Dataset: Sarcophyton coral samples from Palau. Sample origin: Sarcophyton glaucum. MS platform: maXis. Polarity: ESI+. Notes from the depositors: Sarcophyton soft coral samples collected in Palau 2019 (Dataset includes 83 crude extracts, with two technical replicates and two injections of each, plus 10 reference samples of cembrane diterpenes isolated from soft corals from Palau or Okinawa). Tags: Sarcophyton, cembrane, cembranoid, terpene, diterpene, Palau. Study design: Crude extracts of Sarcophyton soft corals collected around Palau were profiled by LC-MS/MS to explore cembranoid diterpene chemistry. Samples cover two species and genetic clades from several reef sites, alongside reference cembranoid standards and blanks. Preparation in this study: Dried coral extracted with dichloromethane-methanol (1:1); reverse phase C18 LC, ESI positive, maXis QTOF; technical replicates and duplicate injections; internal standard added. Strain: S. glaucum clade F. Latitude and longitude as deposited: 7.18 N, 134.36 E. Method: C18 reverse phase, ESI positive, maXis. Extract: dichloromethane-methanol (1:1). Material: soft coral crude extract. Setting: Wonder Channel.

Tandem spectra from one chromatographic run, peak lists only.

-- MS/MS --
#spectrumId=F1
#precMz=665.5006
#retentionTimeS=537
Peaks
(129.9753,20%)
(147.9884,91%)
(282.2661,4%)
(300.2765,9%)
(381.1953,7%)
(538.5178,38%)
(539.5247,13%)
(540.4728,90%)
(541.4765,33%)
(542.4815,6%)
(558.4843,91%)
(559.4882,35%)
(560.4889,8%)
(665.4997,100%)

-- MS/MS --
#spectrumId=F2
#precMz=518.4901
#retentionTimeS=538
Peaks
(95.0539,6%)
(97.0687,5%)
(105.0391,7%)
(119.0556,5%)
(133.0744,11%)
(256.2482,7%)
(262.2379,25%)
(263.2400,4%)
(280.2505,42%)
(281.2557,9%)
(334.3008,9%)
(500.4811,100%)
(501.4821,39%)
(502.4878,9%)
(518.4896,43%)

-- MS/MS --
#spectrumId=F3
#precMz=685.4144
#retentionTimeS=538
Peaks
(84.9947,7%)
(147.9877,5%)
(169.9740,27%)
(260.2214,37%)
(261.2254,10%)
(353.2000,100%)
(354.2020,27%)
(355.0818,7%)
(355.1776,14%)
(355.2144,28%)
(356.1827,18%)
(356.2215,6%)
(357.1964,6%)
(369.1974,5%)
(399.2063,17%)
(400.2141,5%)
(682.4254,10%)
(682.5098,6%)
(682.5980,33%)
(683.4402,33%)
(683.5230,7%)
(683.6045,17%)

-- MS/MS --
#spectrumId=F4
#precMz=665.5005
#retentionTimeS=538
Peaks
(101.9406,4%)
(129.9755,16%)
(147.9884,99%)
(282.2650,5%)
(300.2769,11%)
(381.1963,6%)
(538.5162,37%)
(539.5211,14%)
(540.4732,88%)
(541.4757,37%)
(542.4802,6%)
(558.4838,95%)
(559.4871,38%)
(560.4948,6%)
(665.4999,100%)

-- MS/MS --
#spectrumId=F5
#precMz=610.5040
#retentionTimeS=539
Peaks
(81.0357,3%)
(84.9942,16%)
(95.0528,6%)
(109.0715,6%)
(123.0877,3%)
(144.0747,4%)
(151.1235,7%)
(165.1408,8%)
(175.1275,6%)
(193.1376,18%)
(194.1417,3%)
(237.0555,5%)
(239.2222,3%)
(257.2321,8%)
(291.1438,3%)
(295.1771,52%)
(296.1805,11%)
(355.1810,5%)
(357.1945,7%)
(359.2134,3%)
(608.6693,3%)
(610.5036,100%)

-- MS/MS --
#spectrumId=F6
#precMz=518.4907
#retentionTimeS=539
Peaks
(79.0186,5%)
(81.0342,4%)
(83.0500,5%)
(95.0542,7%)
(96.0497,4%)
(97.0693,8%)
(105.0383,4%)
(119.0565,8%)
(133.0728,5%)
(161.1072,4%)
(256.2484,6%)
(262.2379,24%)
(263.2429,5%)
(280.2499,49%)
(281.2552,8%)
(334.2986,8%)
(500.4803,100%)
(501.4821,39%)
(502.4888,7%)
(518.4893,49%)

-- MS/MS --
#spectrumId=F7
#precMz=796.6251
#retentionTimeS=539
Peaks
(104.0765,6%)
(184.0521,100%)
(185.0553,7%)
(796.6258,7%)

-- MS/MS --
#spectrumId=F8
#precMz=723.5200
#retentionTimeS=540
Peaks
(115.0481,8%)
(121.0725,11%)
(124.9731,9%)
(133.0740,8%)
(184.0524,100%)
(185.0540,19%)
(196.0542,15%)
(262.2401,25%)
(469.2771,9%)
(500.4797,45%)
(501.4805,10%)
(518.4889,44%)
(519.4861,13%)
(585.5180,17%)
(659.5418,10%)
(671.4083,8%)
(685.4402,10%)
(689.4027,9%)
(720.4770,55%)
(720.5794,33%)
(721.4858,42%)
(723.5167,97%)

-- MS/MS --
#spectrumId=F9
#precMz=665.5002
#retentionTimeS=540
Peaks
(129.9750,19%)
(147.9884,100%)
(300.2766,10%)
(381.1989,4%)
(538.5170,38%)
(539.5205,16%)
(540.4731,79%)
(541.4753,28%)
(542.4782,5%)
(558.4847,93%)
(559.4874,35%)
(560.4951,8%)
(665.4993,88%)

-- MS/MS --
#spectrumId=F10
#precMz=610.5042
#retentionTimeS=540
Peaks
(81.0357,3%)
(84.9941,14%)
(95.0536,5%)
(109.0705,8%)
(144.0760,4%)
(151.1230,5%)
(165.1396,8%)
(175.1243,4%)
(193.1384,17%)
(237.0585,11%)
(239.2207,3%)
(257.2330,9%)
(291.1455,3%)
(295.1775,68%)
(296.1815,14%)
(339.1813,3%)
(355.1754,3%)
(357.1957,12%)
(607.4195,4%)
(608.6712,5%)
(610.5036,100%)

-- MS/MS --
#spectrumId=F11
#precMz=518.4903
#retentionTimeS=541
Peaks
(79.0193,8%)
(93.0351,4%)
(95.0529,6%)
(97.0692,4%)
(107.0542,5%)
(109.0731,6%)
(111.0858,5%)
(119.0544,5%)
(203.1608,5%)
(245.2088,6%)
(262.2399,31%)
(263.2438,6%)
(280.2507,47%)
(281.2534,14%)
(334.2996,13%)
(500.4781,100%)
(501.4810,38%)
(515.4453,6%)
(518.4893,48%)

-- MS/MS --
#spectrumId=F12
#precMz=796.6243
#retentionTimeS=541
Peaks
(104.0757,5%)
(184.0524,100%)
(185.0551,6%)
(796.6219,7%)

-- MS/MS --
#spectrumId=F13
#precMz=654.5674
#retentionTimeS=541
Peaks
(84.9938,12%)
(123.0896,3%)
(135.0905,3%)
(237.2068,3%)
(311.2103,3%)
(339.1821,5%)
(339.2433,16%)
(341.1990,4%)
(353.1667,5%)
(353.1983,4%)
(367.1803,9%)
(368.1779,3%)
(398.3163,5%)
(399.2123,3%)
(516.4749,6%)
(534.4797,3%)
(579.2142,3%)
(639.2440,3%)
(651.4228,5%)
(652.4459,4%)
(652.5606,3%)
(654.5665,100%)

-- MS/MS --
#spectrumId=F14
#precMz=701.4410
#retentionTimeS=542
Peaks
(293.1783,4%)
(337.1682,58%)
(338.1697,12%)
(339.1791,6%)
(353.1997,6%)
(355.1822,4%)
(371.2125,6%)
(397.1906,77%)
(398.1955,21%)
(399.2069,14%)
(446.3215,5%)
(544.4067,4%)
(641.4195,16%)
(642.4238,7%)
(698.4253,4%)
(698.5397,6%)
(698.5985,9%)
(699.4323,11%)
(699.4909,9%)
(699.5948,4%)
(701.4413,100%)

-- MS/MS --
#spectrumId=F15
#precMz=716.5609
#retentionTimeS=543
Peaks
(184.0522,100%)
(185.0552,6%)
(262.2383,15%)
(357.1944,15%)
(716.5620,4%)

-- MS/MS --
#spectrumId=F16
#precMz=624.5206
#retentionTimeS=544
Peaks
(477.9835,5%)
(540.0045,11%)
(622.0291,100%)
(624.5208,26%)

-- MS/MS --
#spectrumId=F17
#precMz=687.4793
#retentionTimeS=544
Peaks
(151.9626,2%)
(169.9734,9%)
(260.2217,3%)
(353.2035,9%)
(354.2042,4%)
(355.1791,5%)
(355.2155,13%)
(356.1824,6%)
(356.2161,3%)
(357.1929,3%)
(371.2110,10%)
(399.2072,5%)
(431.2343,5%)
(432.2417,2%)
(625.4249,2%)
(627.4613,8%)
(628.4673,3%)
(684.4307,4%)
(684.6086,2%)
(685.4465,39%)
(685.5245,3%)
(687.4781,100%)

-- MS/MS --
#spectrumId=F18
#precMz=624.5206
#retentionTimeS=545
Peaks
(477.9862,5%)
(540.0046,13%)
(558.0170,4%)
(622.0287,100%)
(624.5203,31%)

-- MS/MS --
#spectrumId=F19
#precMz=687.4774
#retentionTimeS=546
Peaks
(147.9891,3%)
(159.0920,2%)
(169.9720,13%)
(283.1554,2%)
(350.2944,4%)
(353.1985,11%)
(354.2051,6%)
(355.2156,22%)
(356.1864,4%)
(356.2209,6%)
(357.1935,4%)
(371.2123,3%)
(385.1912,3%)
(399.2090,7%)
(438.3029,3%)
(518.4927,2%)
(627.4470,2%)
(684.4310,4%)
(684.6013,3%)
(685.4451,45%)
(685.5262,8%)
(687.4774,100%)

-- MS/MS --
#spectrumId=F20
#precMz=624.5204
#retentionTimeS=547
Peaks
(165.1403,6%)
(207.1551,7%)
(477.9846,5%)
(540.0038,13%)
(622.0285,100%)
(624.5201,52%)

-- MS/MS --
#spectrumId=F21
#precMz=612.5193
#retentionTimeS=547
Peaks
(84.9945,17%)
(95.0536,3%)
(109.0707,4%)
(144.0754,4%)
(165.1418,2%)
(177.1426,7%)
(193.1378,8%)
(195.1544,7%)
(237.0579,2%)
(239.2208,5%)
(257.2331,7%)
(295.1779,17%)
(296.1831,3%)
(297.1937,26%)
(298.1973,5%)
(355.1773,5%)
(356.2694,2%)
(357.1920,2%)
(359.2127,2%)
(609.4260,3%)
(610.5028,28%)
(612.5193,100%)

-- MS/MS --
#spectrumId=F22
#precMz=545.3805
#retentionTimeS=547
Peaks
(95.0539,1%)
(115.0077,1%)
(123.0138,1%)
(135.0524,1%)
(137.0324,1%)
(147.0936,1%)
(165.0684,1%)
(203.0866,1%)
(207.1204,2%)
(219.0447,1%)
(235.1196,1%)
(271.1152,1%)
(276.1241,1%)
(289.1284,12%)
(290.1319,3%)
(307.1375,1%)
(341.1956,1%)
(401.2615,1%)
(458.3341,1%)
(543.3204,1%)
(543.3677,3%)
(545.3795,100%)

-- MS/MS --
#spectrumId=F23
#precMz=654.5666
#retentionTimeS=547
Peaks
(84.9938,12%)
(237.2060,3%)
(257.2322,7%)
(301.1666,4%)
(333.1958,12%)
(337.1669,12%)
(339.1824,8%)
(339.2423,20%)
(341.1987,5%)
(353.2012,8%)
(367.1797,17%)
(397.1903,11%)
(398.1953,4%)
(398.3216,3%)
(593.4173,5%)
(595.4286,4%)
(651.4227,14%)
(651.5315,9%)
(652.4236,14%)
(652.4946,5%)
(652.5461,4%)
(654.5673,100%)

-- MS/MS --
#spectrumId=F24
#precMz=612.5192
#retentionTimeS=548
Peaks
(84.9944,20%)
(95.0536,2%)
(97.0697,2%)
(109.0705,2%)
(121.0729,2%)
(144.0764,4%)
(177.1421,7%)
(193.1384,4%)
(195.1540,9%)
(239.2213,4%)
(257.2328,5%)
(275.2458,2%)
(295.1776,9%)
(297.1936,24%)
(298.1963,5%)
(355.1786,27%)
(356.1832,5%)
(356.2709,2%)
(357.1909,2%)
(359.2112,6%)
(610.5029,16%)
(612.5189,100%)

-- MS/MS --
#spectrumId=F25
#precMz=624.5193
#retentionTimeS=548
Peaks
(84.9943,4%)
(165.1407,5%)
(207.1552,7%)
(477.9850,5%)
(540.0048,12%)
(558.0172,4%)
(622.0286,100%)
(624.5195,55%)

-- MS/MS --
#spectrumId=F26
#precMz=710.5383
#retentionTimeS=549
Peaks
(184.0521,11%)
(334.2010,4%)
(352.3147,4%)
(381.1959,3%)
(390.2932,12%)
(391.2945,2%)
(392.3067,3%)
(408.3102,3%)
(416.3118,3%)
(454.2930,12%)
(455.2959,5%)
(545.3748,5%)
(646.5380,29%)
(647.5429,12%)
(648.5384,4%)
(653.4109,2%)
(707.1697,38%)
(708.1724,55%)
(708.5278,4%)
(710.5374,100%)

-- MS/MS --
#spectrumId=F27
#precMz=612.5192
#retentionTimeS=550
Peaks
(81.0347,2%)
(84.9943,20%)
(95.0540,2%)
(97.0688,2%)
(109.0708,2%)
(121.0724,2%)
(144.0764,5%)
(177.1418,7%)
(193.1381,3%)
(195.1542,8%)
(239.2206,5%)
(257.2326,5%)
(295.1782,5%)
(297.1936,29%)
(298.1975,5%)
(355.1792,11%)
(356.1832,3%)
(356.2696,3%)
(357.1953,3%)
(359.2108,2%)
(610.5028,11%)
(612.5190,100%)

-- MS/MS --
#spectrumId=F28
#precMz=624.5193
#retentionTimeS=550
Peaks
(165.1404,7%)
(207.1560,8%)
(477.9850,5%)
(540.0045,13%)
(622.0280,100%)
(624.5192,57%)

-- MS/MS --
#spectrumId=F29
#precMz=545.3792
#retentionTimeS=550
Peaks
(93.0381,1%)
(121.0716,1%)
(123.0929,1%)
(137.0349,1%)
(165.1035,1%)
(184.8700,1%)
(193.1008,1%)
(219.0438,1%)
(235.1154,1%)
(271.1153,2%)
(275.1082,1%)
(276.1201,1%)
(289.1289,12%)
(290.1297,1%)
(301.2018,1%)
(307.1401,1%)
(401.2635,1%)
(457.3191,1%)
(458.3314,1%)
(527.3597,1%)
(543.3842,2%)
(545.3792,100%)

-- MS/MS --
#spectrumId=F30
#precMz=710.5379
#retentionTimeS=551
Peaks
(184.0518,4%)
(334.2014,3%)
(353.1642,2%)
(353.1978,2%)
(381.1941,3%)
(382.1999,2%)
(390.2928,2%)
(392.3079,5%)
(395.1776,1%)
(403.1102,6%)
(408.3012,5%)
(454.2916,3%)
(646.5381,36%)
(647.5438,16%)
(648.5438,4%)
(695.5300,2%)
(707.1755,4%)
(707.5215,2%)
(708.1717,9%)
(708.5320,2%)
(708.6144,2%)
(710.5381,100%)

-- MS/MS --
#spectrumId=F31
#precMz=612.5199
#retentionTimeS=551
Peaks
(83.0511,2%)
(84.9945,20%)
(95.0539,1%)
(97.0693,2%)
(109.0708,1%)
(111.0867,1%)
(121.0723,2%)
(144.0769,4%)
(177.1411,5%)
(195.1541,7%)
(239.2204,4%)
(257.2325,4%)
(295.1776,3%)
(297.1940,25%)
(298.1964,4%)
(355.1786,3%)
(356.2695,2%)
(357.1945,6%)
(359.2108,1%)
(609.4226,1%)
(610.5051,6%)
(612.5193,100%)

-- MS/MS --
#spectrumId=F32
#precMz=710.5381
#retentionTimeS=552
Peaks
(149.1082,2%)
(184.0527,10%)
(273.1747,2%)
(276.2571,6%)
(333.1967,3%)
(334.2046,3%)
(353.1630,8%)
(354.1632,2%)
(355.1721,2%)
(390.2909,7%)
(391.2905,2%)
(392.3034,3%)
(454.2896,5%)
(646.5397,35%)
(647.5413,18%)
(648.5389,2%)
(707.1712,7%)
(707.4984,4%)
(707.5977,2%)
(708.1678,7%)
(708.5181,5%)
(710.5381,100%)

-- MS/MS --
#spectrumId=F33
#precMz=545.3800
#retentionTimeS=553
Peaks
(105.0411,2%)
(123.0527,2%)
(133.0382,1%)
(137.0316,2%)
(147.0923,2%)
(149.0733,2%)
(165.1079,2%)
(203.0856,2%)
(219.0406,2%)
(223.0768,1%)
(249.1297,1%)
(251.0780,2%)
(252.0785,2%)
(276.2519,3%)
(289.1305,14%)
(290.1325,3%)
(317.1613,1%)
(401.2583,2%)
(429.3260,1%)
(542.3754,2%)
(543.4006,12%)
(545.3803,100%)

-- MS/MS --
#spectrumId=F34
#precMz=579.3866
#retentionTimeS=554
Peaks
(207.0435,10%)
(289.1285,18%)
(290.1320,4%)
(325.2047,5%)
(491.2937,25%)
(492.2968,10%)
(545.3795,100%)
(546.3819,34%)
(547.3839,6%)
(577.4219,8%)

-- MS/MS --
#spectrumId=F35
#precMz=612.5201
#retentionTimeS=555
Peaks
(84.9944,16%)
(95.0537,2%)
(97.0686,2%)
(109.0712,2%)
(125.0679,1%)
(144.0766,4%)
(177.1423,6%)
(195.1546,7%)
(239.2205,4%)
(257.2335,4%)
(275.2450,1%)
(297.1935,27%)
(298.1981,5%)
(311.1856,2%)
(337.1670,2%)
(355.1794,29%)
(356.1830,6%)
(356.2724,2%)
(357.1903,2%)
(610.5023,3%)
(612.5198,100%)

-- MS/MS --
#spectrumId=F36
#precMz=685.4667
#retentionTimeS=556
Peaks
(84.9944,1%)
(85.0317,1%)
(187.0899,1%)
(213.1080,2%)
(297.1759,1%)
(329.2053,1%)
(353.2000,1%)
(355.2141,2%)
(356.2158,1%)
(369.1952,21%)
(370.2002,4%)
(387.2069,3%)
(429.2187,8%)
(430.2226,3%)
(625.4482,6%)
(626.4528,2%)
(682.5952,4%)
(683.4272,2%)
(683.4829,1%)
(683.5400,1%)
(683.5986,2%)
(685.4656,100%)

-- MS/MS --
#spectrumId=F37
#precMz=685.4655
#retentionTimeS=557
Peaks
(101.0396,1%)
(169.9724,1%)
(187.0897,1%)
(313.1661,2%)
(329.2030,2%)
(333.1969,1%)
(355.2164,2%)
(356.1861,5%)
(357.1936,1%)
(369.1950,15%)
(370.2008,5%)
(371.2106,1%)
(387.2068,2%)
(429.2194,8%)
(430.2240,2%)
(625.4458,6%)
(626.4424,2%)
(682.5435,1%)
(682.5989,4%)
(683.4403,1%)
(683.6011,2%)
(685.4653,100%)

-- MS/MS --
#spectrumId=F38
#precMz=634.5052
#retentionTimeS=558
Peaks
(107.0542,23%)
(109.0342,20%)
(133.0738,30%)
(149.0714,100%)
(151.0873,17%)
(157.0778,19%)
(159.0562,19%)
(159.0924,45%)
(161.0721,17%)
(175.0893,42%)
(187.0912,40%)
(203.0873,30%)
(211.1294,31%)
(239.1246,28%)
(269.1760,47%)
(297.1722,50%)
(298.1761,17%)
(315.1841,25%)
(367.1777,22%)
(575.4282,38%)
(576.4277,21%)
(631.4634,32%)

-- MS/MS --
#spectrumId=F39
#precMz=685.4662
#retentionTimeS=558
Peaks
(84.9942,2%)
(193.0987,3%)
(213.1082,2%)
(313.1666,6%)
(329.2001,1%)
(350.2964,1%)
(353.1985,1%)
(355.2160,3%)
(356.1864,19%)
(357.1929,2%)
(369.1963,15%)
(370.1994,4%)
(387.2084,2%)
(429.2191,12%)
(430.2221,4%)
(625.4439,5%)
(626.4457,2%)
(682.5977,6%)
(683.4404,2%)
(683.5039,2%)
(683.6012,4%)
(685.4655,100%)

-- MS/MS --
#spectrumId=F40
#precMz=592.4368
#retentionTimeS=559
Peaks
(177.0911,3%)
(272.1849,19%)
(273.1885,3%)
(274.2004,5%)
(336.1867,29%)
(337.1877,7%)
(339.1831,3%)
(528.4363,66%)
(529.4417,27%)
(530.4448,4%)
(589.4373,4%)
(592.4366,100%)

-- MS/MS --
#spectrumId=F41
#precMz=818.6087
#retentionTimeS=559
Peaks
(86.0620,10%)
(104.0756,18%)
(132.0753,6%)
(146.9560,29%)
(184.0524,100%)
(185.0531,6%)
(613.5550,14%)
(614.5585,10%)
(635.5381,25%)
(636.5485,12%)
(750.5516,6%)
(757.5178,12%)
(759.5328,90%)
(760.5371,43%)
(761.5369,11%)
(763.5177,5%)
(798.5909,23%)
(799.5946,17%)
(815.5685,24%)
(816.0654,6%)
(816.6006,90%)
(818.6065,86%)

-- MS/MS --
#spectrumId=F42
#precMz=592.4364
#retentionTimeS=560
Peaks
(159.0934,3%)
(161.1106,3%)
(177.0928,3%)
(204.1170,4%)
(272.1841,27%)
(273.1954,3%)
(274.1986,6%)
(332.1783,3%)
(336.1875,36%)
(337.1688,10%)
(338.1782,4%)
(339.1831,25%)
(339.2917,3%)
(340.1858,3%)
(341.2007,5%)
(528.4360,69%)
(529.4398,25%)
(530.4442,5%)
(577.4117,3%)
(589.4358,15%)
(590.4478,6%)
(592.4357,100%)

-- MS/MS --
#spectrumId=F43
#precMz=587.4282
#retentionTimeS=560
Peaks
(331.1774,67%)
(332.1834,17%)
(528.4321,3%)
(569.4172,3%)
(570.4270,3%)
(585.4493,6%)
(587.4283,100%)

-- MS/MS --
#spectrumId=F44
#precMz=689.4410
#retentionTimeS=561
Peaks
(186.0429,5%)
(193.0996,11%)
(299.1898,6%)
(313.1666,26%)
(314.1716,5%)
(350.2980,29%)
(351.2972,5%)
(355.1792,5%)
(355.2173,12%)
(356.1861,100%)
(356.2191,30%)
(357.1889,28%)
(366.2911,10%)
(414.2981,11%)
(429.2226,4%)
(432.2472,4%)
(627.4489,4%)
(686.4711,28%)
(687.4731,48%)
(689.4506,20%)

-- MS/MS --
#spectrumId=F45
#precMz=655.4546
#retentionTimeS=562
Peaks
(84.9939,4%)
(276.2540,5%)
(334.2998,4%)
(339.1832,60%)
(339.2433,3%)
(340.1872,15%)
(341.1962,5%)
(399.2076,65%)
(400.2088,15%)
(401.2149,3%)
(514.4957,9%)
(518.4893,3%)
(532.5114,8%)
(595.4327,25%)
(596.4339,9%)
(597.4474,8%)
(653.4365,7%)
(655.4547,100%)

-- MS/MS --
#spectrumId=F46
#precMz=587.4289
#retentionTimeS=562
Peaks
(329.2002,4%)
(331.1776,100%)
(332.1806,22%)
(333.1781,5%)
(528.4362,4%)
(584.4376,8%)
(585.4371,10%)
(587.4283,97%)

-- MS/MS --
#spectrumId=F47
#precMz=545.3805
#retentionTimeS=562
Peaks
(97.0676,7%)
(107.0556,12%)
(109.0696,7%)
(121.0342,7%)
(123.0137,7%)
(145.0753,5%)
(159.0940,12%)
(165.0672,7%)
(175.0879,7%)
(184.0512,8%)
(189.1008,6%)
(207.0839,7%)
(215.1625,9%)
(249.1331,28%)
(259.1529,6%)
(289.1273,100%)
(290.1326,16%)
(305.1627,6%)
(341.1957,6%)
(403.2978,5%)
(542.4052,12%)
(543.3940,26%)

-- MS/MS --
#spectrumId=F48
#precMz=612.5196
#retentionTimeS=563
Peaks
(84.9943,20%)
(177.1420,7%)
(195.1546,8%)
(257.2326,4%)
(297.1937,26%)
(298.1977,4%)
(339.1827,9%)
(355.1795,9%)
(357.1947,96%)
(358.1987,18%)
(359.2076,4%)
(612.5192,100%)

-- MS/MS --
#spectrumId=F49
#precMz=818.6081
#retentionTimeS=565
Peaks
(86.0623,9%)
(104.0760,6%)
(132.0748,6%)
(146.9568,18%)
(184.0524,100%)
(185.0559,5%)
(497.3934,14%)
(498.3965,9%)
(613.5544,9%)
(614.5564,5%)
(635.5373,21%)
(636.5451,8%)
(759.5328,61%)
(760.5397,33%)
(761.5403,7%)
(763.5146,4%)
(798.5952,16%)
(799.6006,8%)
(815.5681,6%)
(816.6034,40%)
(818.6060,54%)

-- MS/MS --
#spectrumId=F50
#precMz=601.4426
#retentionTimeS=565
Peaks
(119.0572,2%)
(131.0582,2%)
(133.0723,2%)
(135.0910,2%)
(145.0759,2%)
(147.0892,2%)
(183.0932,2%)
(187.0909,2%)
(342.2047,3%)
(343.2122,4%)
(345.1945,3%)
(345.2224,3%)
(353.1990,4%)
(359.2115,3%)
(490.3071,2%)
(583.4338,14%)
(584.4365,7%)
(598.4528,11%)
(598.5010,6%)
(599.3679,2%)
(599.4537,18%)
(601.4441,100%)

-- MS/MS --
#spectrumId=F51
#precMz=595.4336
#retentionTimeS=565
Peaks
(84.0457,3%)
(119.0576,3%)
(147.0899,2%)
(207.0426,3%)
(219.0824,3%)
(237.0578,2%)
(289.1256,4%)
(305.1249,4%)
(337.1673,7%)
(339.1832,52%)
(340.1867,15%)
(341.1991,12%)
(343.2128,4%)
(357.1932,4%)
(505.3096,33%)
(506.3156,10%)
(561.3760,5%)
(562.3795,3%)
(592.4313,10%)
(592.6709,3%)
(593.4167,20%)
(595.4329,100%)

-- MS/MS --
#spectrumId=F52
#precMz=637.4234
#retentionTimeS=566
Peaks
(353.2000,8%)
(367.1794,100%)
(368.1837,25%)
(369.1866,5%)
(637.4233,65%)

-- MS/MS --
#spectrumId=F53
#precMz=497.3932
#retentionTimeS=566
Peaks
(105.0368,1%)
(107.0536,2%)
(109.0326,1%)
(109.0703,2%)
(123.0147,2%)
(123.0529,2%)
(123.0848,1%)
(163.0441,2%)
(165.1071,1%)
(181.0285,1%)
(181.0589,2%)
(237.0959,1%)
(253.0262,4%)
(265.0926,2%)
(293.1348,2%)
(309.0929,4%)
(365.1566,2%)
(494.2785,2%)
(494.5595,2%)
(495.2121,2%)
(495.5584,2%)
(497.3932,100%)

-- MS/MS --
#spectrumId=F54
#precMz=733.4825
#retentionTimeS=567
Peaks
(184.0516,28%)
(321.3046,8%)
(339.1835,100%)
(340.1862,25%)
(361.2655,9%)
(417.2708,9%)
(731.5151,5%)
(731.5658,4%)
(733.4822,93%)

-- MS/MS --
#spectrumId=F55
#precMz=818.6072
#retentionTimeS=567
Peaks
(104.0759,4%)
(146.9570,11%)
(184.0523,100%)
(185.0568,6%)
(613.5524,6%)
(635.5353,11%)
(636.5418,5%)
(759.5309,45%)
(760.5368,21%)
(761.5416,4%)
(798.5960,15%)
(799.6041,8%)
(815.5742,7%)
(816.6023,33%)
(818.6058,36%)

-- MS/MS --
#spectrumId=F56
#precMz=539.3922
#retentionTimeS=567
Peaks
(161.1092,6%)
(165.1037,9%)
(169.0995,16%)
(171.0953,7%)
(178.0405,8%)
(179.0849,9%)
(181.0637,6%)
(189.1074,22%)
(193.0661,9%)
(193.1028,24%)
(217.1045,15%)
(235.1158,11%)
(239.1465,7%)
(249.1330,100%)
(250.1374,20%)
(251.1495,12%)
(253.0277,6%)
(267.1430,6%)
(365.1580,10%)
(499.2708,27%)
(500.2712,6%)
(505.3873,8%)

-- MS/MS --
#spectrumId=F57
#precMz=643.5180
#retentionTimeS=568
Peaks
(95.0532,4%)
(245.2087,4%)
(256.2501,5%)
(262.2381,70%)
(263.2418,15%)
(264.2544,10%)
(280.2500,30%)
(341.1979,5%)
(387.2069,7%)
(500.4790,100%)
(501.4837,37%)
(502.4918,22%)
(503.4988,5%)
(518.4901,94%)
(519.4944,33%)
(520.5049,20%)
(625.5088,4%)
(640.4456,12%)
(641.4469,20%)

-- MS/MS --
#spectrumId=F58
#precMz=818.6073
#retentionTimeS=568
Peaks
(104.0761,5%)
(146.9568,13%)
(184.0522,100%)
(185.0544,5%)
(613.5518,6%)
(635.5338,13%)
(636.5433,5%)
(759.5314,40%)
(760.5358,24%)
(761.5424,4%)
(798.5949,10%)
(799.5973,7%)
(815.5706,5%)
(816.5999,25%)
(818.6064,33%)

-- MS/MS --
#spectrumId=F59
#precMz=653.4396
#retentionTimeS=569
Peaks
(84.9945,3%)
(293.1753,3%)
(337.1677,47%)
(338.1708,12%)
(339.1819,5%)
(353.1974,3%)
(397.1917,63%)
(398.1950,17%)
(399.2050,7%)
(514.4965,3%)
(532.5056,3%)
(593.4180,21%)
(594.4212,9%)
(595.4305,4%)
(650.5327,4%)
(653.4395,100%)

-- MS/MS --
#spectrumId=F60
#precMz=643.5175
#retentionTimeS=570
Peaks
(262.2381,68%)
(263.2421,14%)
(264.2540,15%)
(280.2502,23%)
(281.2537,4%)
(341.1987,7%)
(355.1777,7%)
(355.2145,7%)
(357.1946,12%)
(387.2050,5%)
(500.4794,99%)
(501.4827,37%)
(502.4948,21%)
(503.4964,5%)
(518.4902,100%)
(519.4946,36%)
(520.5054,25%)
(521.5095,5%)
(625.5053,4%)
(640.4466,9%)
(641.4441,28%)
